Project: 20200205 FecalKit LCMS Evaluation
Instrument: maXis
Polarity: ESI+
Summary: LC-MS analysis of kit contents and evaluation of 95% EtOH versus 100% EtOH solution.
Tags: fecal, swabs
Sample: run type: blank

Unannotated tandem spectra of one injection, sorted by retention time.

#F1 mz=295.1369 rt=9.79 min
ProductMz	Relative intensity
90.9460	199
158.9398	185
164.0181	75
175.0189	68
179.0457	80
179.0804	78
195.0818	214
221.0978	281
222.0968	73
223.0863	84
226.9326	84
235.1184	153
237.0907	169
257.9679	75
293.1199	203
293.1928	75
293.2498	73
295.1381	999

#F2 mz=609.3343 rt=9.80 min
ProductMz	Relative intensity
120.9585	37
123.0531	33
177.1019	38
181.0607	36
209.0685	33
279.1016	34
283.1078	35
295.1016	37
301.0929	36
329.1640	34
345.1528	36
481.2409	35
481.3670	59
493.2186	48
607.2362	38
607.3228	116
607.5787	36
609.3389	999

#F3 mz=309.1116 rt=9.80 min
ProductMz	Relative intensity
106.9185	178
107.0581	199
109.0749	256
121.0360	167
138.1053	214
148.9121	209
163.0507	298
169.0269	241
179.0439	288
193.0659	403
219.1121	230
221.0965	387
249.0904	199
251.0742	194
251.1112	241
273.1003	194
307.1405	999
307.1783	476

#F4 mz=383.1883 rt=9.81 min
ProductMz	Relative intensity
80.9155	336
123.0142	500
124.9950	179
132.9631	192
137.0316	336
144.9967	151
177.0674	251
183.0482	270
195.0461	154
195.0780	210
197.0587	223
211.0740	220
235.1133	214
249.0896	214
255.1064	418
267.1030	258
381.1792	999
383.1926	622

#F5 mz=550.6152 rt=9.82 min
ProductMz	Relative intensity
87.0878	121
108.0252	150
123.0162	150
123.0520	118
179.0455	118
206.0339	118
209.0646	140
246.1454	134
255.1029	148
293.1584	180
296.3172	271
297.1195	132
298.3318	999
299.3405	115
302.0933	126
457.1084	115
547.3727	115
548.3135	134

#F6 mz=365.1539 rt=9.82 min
ProductMz	Relative intensity
80.9162	999
82.9153	547
90.9462	894
151.0542	417
179.0432	347
193.0616	347
198.9788	399
209.0586	365
217.1004	356
235.0873	417
237.0892	539
251.1151	356
279.1898	365
297.0619	399
305.2007	399
309.1433	556
363.1966	382
363.2489	556

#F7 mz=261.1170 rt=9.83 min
ProductMz	Relative intensity
80.9153	29
90.9477	68
91.9530	29
132.9641	53
156.9754	47
157.0824	26
189.0728	29
190.0426	31
191.1152	29
193.0115	38
203.0132	28
204.0231	22
205.0227	75
208.7914	30
215.0565	49
223.0726	37
245.0242	24
261.1163	999

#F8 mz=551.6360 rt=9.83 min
ProductMz	Relative intensity
98.8897	29
169.0334	29
187.9807	33
190.8822	27
193.0650	60
197.0573	31
202.9807	27
255.1052	30
262.1298	39
298.3349	324
299.3423	30
353.2056	36
354.9694	26
379.1516	31
383.1727	35
493.1084	27
549.3142	26
551.6288	999

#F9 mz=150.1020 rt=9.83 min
ProductMz	Relative intensity
80.9156	21
82.9134	169
95.0567	63
107.0428	44
122.0715	186
132.0516	37
150.1045	999

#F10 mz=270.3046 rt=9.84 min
ProductMz	Relative intensity
82.9174	44
114.0633	42
124.9983	44
137.0675	43
181.0637	81
186.2005	65
196.9885	45
204.0000	43
205.1304	33
209.1364	36
214.0926	34
214.1552	42
224.9767	34
237.0966	38
250.9711	42
254.2332	67
268.2475	48
270.3031	999

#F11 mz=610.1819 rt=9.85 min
ProductMz	Relative intensity
157.0074	645
163.0448	500
177.0673	572
184.9569	541
209.0584	531
249.0956	999
265.1618	520
266.9861	520
313.1474	572
409.1834	750
421.1875	531
443.2596	562
607.2870	489
607.3262	656
608.1441	510
608.3071	698
608.3537	593
608.4207	552

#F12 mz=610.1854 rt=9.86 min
ProductMz	Relative intensity
158.9391	813
212.9897	759
219.0367	972
223.0779	826
225.0576	799
227.0104	679
281.0262	719
291.1602	679
323.1308	999
341.1464	613
354.1133	639
413.1696	773
435.3165	693
446.2074	706
480.2814	666
587.7964	706
607.3297	653
607.3649	746

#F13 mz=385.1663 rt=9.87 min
ProductMz	Relative intensity
123.0119	326
123.0596	145
133.0809	142
137.0318	280
165.0310	326
183.0449	155
197.0564	135
213.0958	135
235.0917	142
251.1148	190
298.9670	135
315.1732	148
327.1327	155
350.0934	142
383.1638	464
383.1966	316
383.2637	222
385.1712	999

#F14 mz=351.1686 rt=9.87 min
ProductMz	Relative intensity
90.9463	122
96.9987	81
107.9418	85
148.9612	85
179.0474	132
179.0835	136
182.0652	128
221.0944	163
226.9353	87
233.1012	146
277.1582	85
293.1280	126
293.1721	85
309.0051	87
311.1136	124
349.1570	258
349.1846	323
351.1688	999

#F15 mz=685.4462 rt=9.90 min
ProductMz	Relative intensity
123.0153	99
183.0753	45
252.1160	42
265.1260	43
269.0625	62
279.1090	49
295.1353	39
309.1569	44
323.1434	75
325.1462	40
344.2292	42
347.0961	45
418.2928	48
623.0013	40
682.3881	49
683.3359	62
683.5876	59
685.4362	999

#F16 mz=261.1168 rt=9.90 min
ProductMz	Relative intensity
90.9453	74
118.9430	69
138.0738	74
142.8750	58
163.0566	58
172.0942	79
179.0847	49
191.0109	62
192.0096	86
205.0354	92
216.9621	72
218.1181	97
219.0018	102
244.0657	67
259.0356	90
259.0980	55
261.1174	999

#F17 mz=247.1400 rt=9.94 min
ProductMz	Relative intensity
124.0608	999
125.0634	108
148.0618	71
165.0926	51

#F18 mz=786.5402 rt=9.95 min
ProductMz	Relative intensity
122.0710	722
124.0600	999
181.0625	257
196.9786	102
197.0567	118
237.0940	153
243.0904	102
293.1609	111
295.0981	109
483.1729	118
551.3257	133
607.3972	111
663.4504	150
664.4578	403
774.0148	111
783.4297	113
783.6418	164
783.6765	168

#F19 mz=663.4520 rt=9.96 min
ProductMz	Relative intensity
80.9153	178
90.9462	120
223.0779	116
319.1032	97
327.0667	240
335.1771	112
373.1796	97
383.1346	147
384.1358	124
439.1998	205
439.2466	100
495.2635	421
551.3253	195
607.3949	284
608.3967	102
660.3113	126
661.5364	116
663.4569	999

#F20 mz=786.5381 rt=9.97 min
ProductMz	Relative intensity
122.0710	450
124.0610	999
175.0190	71
211.0832	70
226.9335	91
239.1014	99
241.0290	69
279.1109	67
315.1812	81
373.1815	66
383.1540	69
407.1343	75
495.2583	141
552.3325	93
554.9635	84
607.3891	82
663.4562	205
783.5999	103

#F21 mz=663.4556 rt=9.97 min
ProductMz	Relative intensity
216.9092	114
285.1559	86
303.1189	87
320.8753	91
327.0673	183
327.1463	109
328.0664	106
383.1290	302
439.2050	338
440.2049	173
441.2323	121
495.2639	915
551.3251	410
552.3294	181
607.3937	269
608.3941	359
661.5096	119
663.4581	999

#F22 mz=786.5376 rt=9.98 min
ProductMz	Relative intensity
122.0702	498
123.0147	58
123.0723	59
124.0608	999
125.0646	86
267.0970	51
275.1618	53
327.0640	64
439.1914	60
495.2622	124
546.1058	57
551.3242	139
552.3292	95
607.3923	51
663.4567	100
664.4612	84
783.6409	51
786.5470	70

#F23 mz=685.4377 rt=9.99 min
ProductMz	Relative intensity
685.4383	999

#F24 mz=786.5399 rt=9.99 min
ProductMz	Relative intensity
122.0698	661
123.0733	75
124.0608	999
125.0657	113
234.0750	40
383.1290	87
439.1982	84
440.2285	52
495.2611	60
551.3278	74
607.3746	65
608.3848	49
663.4582	226
664.4572	163
665.4731	60
786.5454	41

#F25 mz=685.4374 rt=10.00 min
ProductMz	Relative intensity
685.4379	999

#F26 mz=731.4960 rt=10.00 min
ProductMz	Relative intensity
686.4398	524
687.4429	999
688.4415	316

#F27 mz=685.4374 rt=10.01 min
ProductMz	Relative intensity
685.4382	999

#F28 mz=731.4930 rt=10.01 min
ProductMz	Relative intensity
686.4394	515
687.4444	999
688.4467	192

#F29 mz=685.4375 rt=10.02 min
ProductMz	Relative intensity
685.4371	999

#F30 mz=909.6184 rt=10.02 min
ProductMz	Relative intensity
124.0608	552
137.0325	45
165.0901	76
205.0341	52
206.1244	76
239.0139	41
245.0809	48
247.1522	999
248.1532	78
376.2377	40
455.2372	40
582.9752	41
685.4406	112
686.4443	67
905.6570	44
909.6271	53

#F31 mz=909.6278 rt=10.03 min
ProductMz	Relative intensity
124.0599	633
189.0946	70
206.1212	70
209.0640	55
245.0843	66
247.0422	66
247.1530	999
248.1468	61
284.9931	52
332.8087	57
439.2344	56
648.2842	62
685.4413	185
743.3897	62
862.4819	66
871.0055	57
905.9571	55
907.5787	60

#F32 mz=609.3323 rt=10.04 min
ProductMz	Relative intensity
90.9454	90
123.0148	120
206.8714	90
213.0992	72
219.0511	67
226.9738	58
252.9973	59
265.0884	72
283.2592	56
310.1259	49
317.1533	49
379.0713	50
388.1561	66
475.0404	52
538.2587	52
607.3154	109
607.3691	55
609.3387	999

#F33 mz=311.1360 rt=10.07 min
ProductMz	Relative intensity
82.9815	52
90.9466	58
97.0723	103
123.0167	180
138.0384	79
158.9429	132
169.0662	86
175.0131	80
179.0480	105
181.0637	159
197.0578	132
221.1066	56
237.0912	166
239.0695	74
275.0405	71
309.1198	265
309.1518	264
311.1334	999

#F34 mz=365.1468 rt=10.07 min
ProductMz	Relative intensity
123.0168	205
179.0917	252
181.0636	232
192.0536	244
195.0453	189
195.0793	232
226.9343	295
237.0914	272
240.9661	268
251.1134	236
265.1607	189
295.0906	240
304.1497	220
305.2011	189
336.1053	197
363.1707	453
363.2380	338
365.1480	999

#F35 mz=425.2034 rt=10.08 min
ProductMz	Relative intensity
80.9160	211
90.9462	353
123.0147	330
133.9567	205
177.0673	202
181.0604	196
191.0818	171
237.0927	498
255.1125	196
293.1197	296
295.1425	290
301.1660	236
351.1711	199
365.1776	282
367.1166	179
423.1603	290
423.1955	999
423.2376	393

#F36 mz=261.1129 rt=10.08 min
ProductMz	Relative intensity
82.9136	353
83.0519	514
121.0377	353
137.9463	397
138.0811	470
141.9706	485
205.0702	529
220.1567	323
220.9566	382
227.0115	911
231.8511	323
245.0636	397
245.1352	999
247.8358	338

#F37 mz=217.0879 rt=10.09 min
ProductMz	Relative intensity
80.9158	519
82.9138	93
90.9474	115
148.9159	93
153.9134	47
217.0884	999

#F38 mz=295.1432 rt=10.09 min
ProductMz	Relative intensity
90.9464	487
123.0531	80
133.9693	55
137.0294	78
158.9412	341
179.0094	57
179.0455	70
181.0650	56
195.0808	80
226.9323	349
235.0738	120
235.1136	157
236.1156	164
237.0935	219
239.0835	59
293.1209	95
293.1631	113
295.1409	999

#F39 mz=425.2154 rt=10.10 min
ProductMz	Relative intensity
80.9144	187
90.9479	357
137.0311	231
179.0444	171
179.0844	164
180.0535	145
183.0410	243
186.9772	158
209.0621	297
226.9381	168
237.0980	168
295.1366	342
307.1255	171
355.1222	168
365.1394	190
423.1932	999
423.2762	168
423.3021	152

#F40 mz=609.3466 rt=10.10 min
ProductMz	Relative intensity
102.9763	31
124.0602	31
134.9808	40
138.0342	32
170.0750	61
193.0713	49
195.0807	54
225.0552	31
298.0867	33
317.0458	32
421.2428	32
553.4702	33
554.7969	33
606.3329	39
607.2469	48
607.3382	127
607.4064	41
609.3406	999

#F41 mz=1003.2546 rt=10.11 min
ProductMz	Relative intensity
200.9426	152
216.9049	290
266.9812	452
268.9806	358
281.0384	373
282.0293	188
285.0062	156
342.0154	152
343.1575	156
355.0630	362
356.0614	239
357.0540	243
371.0842	373
373.0886	188
445.1704	152
523.1499	170
553.1494	159
1003.2463	999

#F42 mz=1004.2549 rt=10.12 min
ProductMz	Relative intensity
184.9738	127
188.9121	98
216.9031	120
218.9020	147
230.9485	120
251.0735	118
341.2185	118
359.0198	107
359.0566	96
371.0911	140
381.0897	96
445.1047	113
446.1166	167
557.2670	134
867.1047	102
1002.2593	120
1002.2956	131
1004.2501	999

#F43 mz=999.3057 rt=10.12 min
ProductMz	Relative intensity
225.0213	235
281.0361	221
284.9942	352
299.0514	317
311.1285	195
324.9754	248
355.0615	999
356.0618	482
357.0612	217
371.0956	439
372.0858	195
373.0782	365
383.0252	239
413.0215	195
431.0825	213
471.0957	200
972.7081	278
997.5103	252

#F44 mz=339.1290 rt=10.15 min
ProductMz	Relative intensity
94.0481	279
97.0703	348
111.0529	309
114.0638	343
121.0765	264
135.0930	416
209.0563	289
209.2363	274
223.1938	436
263.1559	264
277.1254	294
301.0580	294
303.2924	304
321.3032	798
322.2997	284
337.1134	264
337.1522	573
339.1318	999

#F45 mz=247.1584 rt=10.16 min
ProductMz	Relative intensity
124.0612	999
125.0635	119
148.0640	59

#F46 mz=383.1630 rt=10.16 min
ProductMz	Relative intensity
80.9161	283
123.0136	333
164.0590	196
169.0233	237
179.0540	237
181.0571	241
209.0604	429
223.1173	225
233.1381	262
251.0754	258
253.1214	200
265.0865	287
323.1330	221
381.1089	279
381.1804	999
381.2137	241
381.2450	208
381.2653	221

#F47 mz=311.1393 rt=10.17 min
ProductMz	Relative intensity
83.0534	157
108.0597	153
123.0160	226
125.0730	161
141.0752	226
158.9841	234
181.0645	262
182.0739	157
184.1086	153
193.0639	246
223.0729	157
241.0198	169
268.2821	185
270.0115	161
271.1564	234
309.1212	286
309.1570	999
309.1892	238

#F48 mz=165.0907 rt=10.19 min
ProductMz	Relative intensity
78.9235	75
80.9163	201
109.0743	72
121.0627	188
124.0610	880
125.0420	50
125.0637	99
129.9447	94
134.9809	61
137.0815	88
148.0683	110
165.0920	999

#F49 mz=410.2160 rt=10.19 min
ProductMz	Relative intensity
158.9469	755
179.0828	625
181.0600	374
191.0115	357
197.0598	447
223.1167	390
237.0897	536
251.1181	674
253.1251	544
268.1133	349
279.1091	430
295.1350	487
320.2213	365
341.1468	585
351.1597	576
363.0996	374
363.2475	374
410.2106	999

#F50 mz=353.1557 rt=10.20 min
ProductMz	Relative intensity
80.9154	413
90.9456	263
123.0173	253
135.0924	128
142.9284	157
156.9633	134
158.9422	170
195.0808	195
201.0304	154
207.0857	128
216.9118	138
223.0730	167
233.0962	167
264.1901	211
265.1272	282
292.1509	167
295.1329	170
351.1678	999

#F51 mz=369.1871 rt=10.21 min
ProductMz	Relative intensity
107.9377	216
124.0190	248
140.0802	270
181.0606	340
182.0720	281
197.0010	232
209.0642	318
217.0663	286
223.0764	572
226.0720	259
230.0958	221
232.8728	227
237.0940	432
253.0913	248
301.1610	243
315.1828	238
353.1273	227
367.1676	999

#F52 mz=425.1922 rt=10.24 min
ProductMz	Relative intensity
121.0375	380
123.0125	265
135.0515	229
163.0563	265
179.0840	333
181.0651	270
197.0543	234
218.9033	359
223.0753	239
226.9416	390
237.0919	463
277.1221	463
293.1199	250
323.1496	234
351.1668	323
367.1593	307
423.1974	744
423.2380	999

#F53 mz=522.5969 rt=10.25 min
ProductMz	Relative intensity
137.0333	85
159.0136	60
205.0278	61
209.0727	48
218.9028	69
226.9386	113
253.0858	69
277.1252	57
302.1680	52
337.1357	49
357.0760	53
358.0757	54
397.1701	55
403.2526	57
406.2069	48
455.2310	65
520.4619	72
522.5915	999

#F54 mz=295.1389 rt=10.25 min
ProductMz	Relative intensity
90.9472	843
122.0461	63
123.0133	79
142.1339	116
158.9424	576
171.0878	101
191.0765	65
223.0769	106
226.9328	461
227.9399	67
235.1145	103
236.1161	70
237.0967	228
254.2544	71
293.1241	124
293.1566	211
293.1949	130
295.1381	999

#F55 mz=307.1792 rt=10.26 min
ProductMz	Relative intensity
80.9163	527
90.9432	308
121.0621	267
138.8825	233
207.0876	226
220.9122	315
221.0974	226
247.1171	233
251.0695	246
261.1722	253
269.0633	267
273.0880	260
305.0896	390
305.1451	835
305.2025	438
305.2709	233
305.2964	417
307.1800	999

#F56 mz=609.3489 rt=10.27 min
ProductMz	Relative intensity
120.9617	37
153.0279	61
175.0138	30
195.0846	41
203.0038	28
240.0054	32
287.0735	49
293.1273	42
328.0395	34
359.1870	40
437.1345	36
605.6538	31
606.3815	29
606.5295	35
607.3181	32
607.3632	43
607.3928	54
609.3409	999

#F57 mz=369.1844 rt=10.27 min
ProductMz	Relative intensity
123.0137	114
123.0522	83
179.0843	90
180.0877	100
181.0589	195
194.0684	78
197.0599	86
209.0596	142
221.0968	92
277.1371	80
278.9790	85
281.1241	92
295.1418	112
309.1176	161
337.1115	80
367.1634	448
367.1995	192
369.1802	999

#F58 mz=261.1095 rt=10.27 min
ProductMz	Relative intensity
87.9487	666
109.0372	783
146.9826	940
159.0087	705
171.0176	333
176.0196	686
182.0271	764
194.0646	999
205.0258	411
206.0959	509
220.0382	646
222.0598	646
225.9585	666
242.1912	725

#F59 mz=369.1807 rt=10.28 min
ProductMz	Relative intensity
95.0181	74
121.0360	84
123.0152	216
124.0207	99
137.0348	93
177.0632	77
183.0416	121
209.0603	77
237.0955	136
283.2544	83
293.1284	148
295.1383	195
301.1227	81
301.1665	88
339.1645	77
367.1613	470
367.2001	350
369.1766	999

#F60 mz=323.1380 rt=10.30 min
ProductMz	Relative intensity
80.9191	74
90.9445	111
177.0665	65
188.9915	97
189.0301	68
197.0626	67
197.9145	71
207.0795	158
254.0924	61
264.1505	83
265.0890	88
265.1342	61
282.3062	63
321.0722	64
321.1214	331
321.1508	309
321.1921	269
323.1355	999

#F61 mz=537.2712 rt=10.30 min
ProductMz	Relative intensity
123.0163	999
163.0509	500
178.0715	510
191.0415	562
219.0028	500
236.0823	468
237.0901	916
256.1147	500
265.0934	531
347.1272	520
363.1449	489
365.2531	552
371.2045	479
415.1099	583
431.2693	624
534.3123	552
535.2903	697
535.3494	812

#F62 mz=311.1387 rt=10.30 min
ProductMz	Relative intensity
82.9145	94
90.9452	124
121.0723	120
137.0327	191
158.9427	166
175.0144	191
176.9961	147
187.0384	90
195.0786	130
237.0859	86
239.1048	94
243.0492	88
249.1327	105
253.1045	103
293.2751	130
309.1199	449
309.1629	252
311.1367	999

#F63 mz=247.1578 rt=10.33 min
ProductMz	Relative intensity
124.0612	999
125.0641	107
148.0619	62
165.0950	55

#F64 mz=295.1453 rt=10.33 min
ProductMz	Relative intensity
90.9460	648
123.0124	90
123.9134	57
158.9415	552
165.0691	105
177.0704	104
179.0484	93
193.0744	64
195.0858	61
205.1398	68
226.9370	372
235.1169	98
237.0901	131
238.0993	144
293.1198	143
293.1588	252
293.1995	93
295.1422	999

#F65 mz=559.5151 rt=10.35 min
ProductMz	Relative intensity
102.9844	110
132.9664	130
139.0134	95
158.9372	98
183.0428	83
186.1174	86
191.0123	141
226.9345	175
239.0719	121
251.0701	100
252.8635	76
311.1473	80
329.1412	165
343.1741	88
352.8881	85
557.2236	158
557.2903	484
559.5146	999

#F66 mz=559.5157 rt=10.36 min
ProductMz	Relative intensity
226.9337	46
269.0818	43
283.9587	38
295.1392	46
299.0577	38
307.1737	53
309.1625	38
416.2756	52
478.9733	47
482.1546	53
495.2433	39
518.9854	40
556.2832	74
556.7984	48
557.2948	154
557.4362	66
557.5252	49
559.5183	999

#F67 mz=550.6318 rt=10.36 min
ProductMz	Relative intensity
101.0412	10
123.0157	21
137.0324	14
158.9455	13
171.0455	9
179.0507	9
181.0597	24
249.0597	10
249.1293	10
269.0282	10
298.3328	120
319.1754	12
354.9770	10
437.2054	12
547.3887	12
547.4306	10
548.6043	13
550.6247	999

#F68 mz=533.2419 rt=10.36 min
ProductMz	Relative intensity
80.9152	338
90.9463	390
158.9405	781
197.0648	383
205.0248	390
211.0939	353
216.9084	443
221.0679	338
223.0789	466
226.9362	999
259.9417	346
282.2635	368
309.1216	360
487.3579	541
530.4850	579
531.2766	706
531.3380	413
531.3953	646

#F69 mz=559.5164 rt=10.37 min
ProductMz	Relative intensity
123.0149	101
158.9449	47
172.9563	36
181.0648	48
182.0653	41
195.0790	55
216.9041	78
237.0998	36
295.1342	41
299.1649	33
351.1768	36
361.1991	35
517.9800	36
556.2706	55
557.2939	148
557.4183	34
557.4969	39
559.5156	999

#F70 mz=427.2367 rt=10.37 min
ProductMz	Relative intensity
90.9470	370
92.9999	178
120.9593	163
137.0322	374
139.0564	189
158.9435	337
164.9908	189
177.0692	248
181.0640	259
237.0904	215
239.1060	189
254.1280	215
318.0683	174
355.1734	200
361.1115	248
367.2451	189
425.2085	999
425.2476	396

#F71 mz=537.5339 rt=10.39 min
ProductMz	Relative intensity
82.0030	172
226.9400	229
235.1165	233
277.1609	186
279.1128	236
282.2673	999
283.2701	272
284.3201	197
289.1725	158
300.2944	240
369.1354	208
409.1282	193
431.9031	176
437.1890	186
479.1967	158
535.2661	308
535.3533	254
537.5331	412

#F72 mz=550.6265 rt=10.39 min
ProductMz	Relative intensity
123.0136	16
137.0295	11
149.0617	10
165.0352	9
216.9075	10
221.0983	15
273.0923	11
277.1278	12
298.3333	115
299.3383	16
323.1317	12
343.0376	10
357.1832	11
489.4227	9
506.9747	11
547.3204	10
548.3106	10
550.6276	999

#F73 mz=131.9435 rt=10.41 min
ProductMz	Relative intensity
103.9272	140
121.9400	999

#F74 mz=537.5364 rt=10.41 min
ProductMz	Relative intensity
83.0295	124
90.9435	124
123.0165	244
205.0280	143
207.0815	164
223.0807	198
225.0494	130
236.1173	166
281.2838	334
282.2687	999
283.2657	269
284.3160	185
299.2941	183
307.1750	153
309.1271	200
535.2547	351
535.2880	280
537.5307	355
